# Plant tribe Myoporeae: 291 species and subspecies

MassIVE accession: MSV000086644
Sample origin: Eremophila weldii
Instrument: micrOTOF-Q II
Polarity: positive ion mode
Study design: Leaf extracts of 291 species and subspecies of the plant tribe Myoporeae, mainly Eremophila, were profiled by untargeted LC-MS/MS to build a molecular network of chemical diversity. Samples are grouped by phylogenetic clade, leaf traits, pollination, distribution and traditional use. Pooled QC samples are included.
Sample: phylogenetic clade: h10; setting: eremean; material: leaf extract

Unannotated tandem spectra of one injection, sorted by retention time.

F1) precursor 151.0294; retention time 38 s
# ProductMz	Abundance
68.9822	999
110.0098	499
82.0122	296
66.0197	250
86.9924	235
128.0188	142
96.9920	139
70.9799	126
111.0078	78
69.9847	71
112.0139	47
105.0077	41
103.0963	41
129.0269	40
146.0302	39
68.0155	37
87.9914	34
69.0120	33

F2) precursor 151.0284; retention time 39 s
# ProductMz	Abundance
68.9819	999
110.0084	462
66.0187	310
128.0193	283
86.9927	241
82.0137	201
96.9903	86
112.0065	72
69.9847	69
70.9782	63
68.0169	50
111.0123	48
87.9924	42
98.9876	37
67.0206	37
88.9878	36
146.0290	34
83.0151	31

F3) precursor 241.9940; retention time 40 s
# ProductMz	Abundance
84.9586	999
200.9722	433
182.9632	377
218.9819	219
154.9648	188
183.9633	169
108.9606	145
124.9375	144
82.9801	130
140.9686	127
138.9826	121
184.9559	121
126.9729	114
201.9729	112
198.9374	102
218.9521	98
85.9638	96
220.9743	94

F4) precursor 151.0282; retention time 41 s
# ProductMz	Abundance
68.9819	999
110.0088	451
128.0196	263
66.0188	247
86.9928	246
82.0128	228
69.9833	139
96.9877	120
70.9803	109
111.0101	71
112.0053	66
129.0194	63
67.0195	56
100.0235	45
68.0161	34
83.0145	32
130.0180	32
87.9935	32

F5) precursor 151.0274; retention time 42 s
# ProductMz	Abundance
68.9819	999
110.0088	502
66.0184	292
128.0186	250
82.0137	207
86.9930	203
69.9824	147
70.9798	136
96.9867	102
111.0108	64
112.0069	51
88.9907	35
129.0200	34
67.0202	34
100.0226	33
105.0006	31

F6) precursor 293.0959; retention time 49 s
# ProductMz	Abundance
202.0599	999
156.0359	224
171.0460	210
193.0550	193
132.0230	112
141.0302	106
147.0640	106
140.0186	101
110.0068	92
147.0291	92
184.0473	86
111.0169	85
163.0398	85
148.0385	83
162.0280	78
139.0306	75
178.0512	70
102.0146	69

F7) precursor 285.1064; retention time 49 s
# ProductMz	Abundance
194.0704	999
139.0413	260
205.0545	247
154.0479	240
133.0420	150
195.0726	128
130.0430	112
163.0482	108
223.0588	103
112.0265	98
117.0247	97
177.0657	96
83.0520	93
176.0596	92
118.0297	91
157.0416	89
185.0623	88
69.0317	82

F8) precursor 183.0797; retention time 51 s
# ProductMz	Abundance
69.0332	999
83.0485	363
85.0292	284
87.0452	86
71.0482	85
61.0282	83
111.0419	71
103.0360	54
99.0454	48
57.0368	45
95.0566	44
73.0268	43
86.0291	43
81.0315	42
70.0372	40
75.0365	33

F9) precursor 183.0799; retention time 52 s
# ProductMz	Abundance
69.0330	999
85.0299	302
83.0482	161
99.0455	151
111.0421	102
71.0476	89
73.0279	83
61.0270	58
103.0518	56
87.0454	55
95.0559	50
91.0504	33
81.0332	30

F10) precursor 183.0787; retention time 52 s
# ProductMz	Abundance
69.0332	999
85.0266	343
83.0477	267
87.0431	169
73.0260	140
81.0313	102
99.0416	99
103.0404	96
91.0569	85
70.0382	66
123.0558	63
71.0482	61
59.0589	53
112.0476	50
129.0585	48
136.0725	48
94.0323	46
61.0258	44

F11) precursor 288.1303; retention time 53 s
# ProductMz	Abundance
177.0545	999
145.0280	449
112.0852	327
95.0593	127
178.0628	118
146.0302	73
118.0402	39
117.0383	36
179.0667	33
113.0941	31

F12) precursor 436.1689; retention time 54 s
# ProductMz	Abundance
274.1187	999
112.0872	648
163.0400	169
275.1222	139
95.0610	61
138.0685	56
272.1246	36
113.0289	31
